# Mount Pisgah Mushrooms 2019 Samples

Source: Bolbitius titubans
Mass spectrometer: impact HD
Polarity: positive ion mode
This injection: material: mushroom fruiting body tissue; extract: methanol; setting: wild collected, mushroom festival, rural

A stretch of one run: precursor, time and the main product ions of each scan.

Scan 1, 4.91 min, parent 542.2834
120.939,76
194.983,142
337.264,252
338.267,75
377.257,63
439.216,89
457.227,999
458.231,247
473.193,67
483.244,74

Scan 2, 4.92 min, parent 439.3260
67.020,27
81.038,77
95.055,129
109.072,43
123.090,35
137.107,31
161.084,999
162.087,121
173.110,33
279.217,60

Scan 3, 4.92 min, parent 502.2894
72.047,260
86.029,795
135.091,64
170.036,76
337.263,999
338.268,74
457.233,195
458.228,54
499.335,54
500.330,52

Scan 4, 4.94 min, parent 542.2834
120.939,122
194.983,189
206.000,59
337.264,336
338.265,75
377.259,81
439.216,108
457.227,999
458.231,280
483.245,98

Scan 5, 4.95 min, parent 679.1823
84.997,72
115.011,169
131.023,128
205.082,138
213.021,585
214.025,60
233.078,77
393.125,999
394.129,267
395.134,43

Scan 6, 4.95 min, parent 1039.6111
138.065,128
174.051,133
337.262,999
338.267,264
457.232,128
473.194,165
520.337,271
572.331,678
573.335,208
608.352,274

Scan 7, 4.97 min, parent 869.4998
98.954,43
154.987,343
172.999,100
245.211,151
246.214,32
263.222,468
264.226,97
337.264,999
338.267,235
417.233,129

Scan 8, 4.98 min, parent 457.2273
120.939,124
175.101,112
176.104,101
194.983,330
313.261,128
337.263,553
338.266,135
377.257,136
439.216,134
457.227,999

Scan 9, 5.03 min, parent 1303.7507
154.987,394
172.999,136
245.211,196
263.222,763
264.226,148
337.264,999
338.267,231
417.233,742
418.237,164
435.245,55

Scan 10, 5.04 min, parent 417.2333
81.037,123
95.055,269
98.954,447
107.057,102
109.072,167
121.074,104
133.075,104
154.987,999
263.222,232
415.259,115

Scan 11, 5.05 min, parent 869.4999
98.954,60
154.987,448
172.999,127
245.210,206
263.222,597
264.226,118
337.263,999
338.267,227
417.233,147
418.236,40

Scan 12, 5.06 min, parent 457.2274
95.055,61
120.939,125
176.971,58
194.983,326
337.263,568
338.267,112
377.257,116
395.250,56
439.216,123
457.228,999
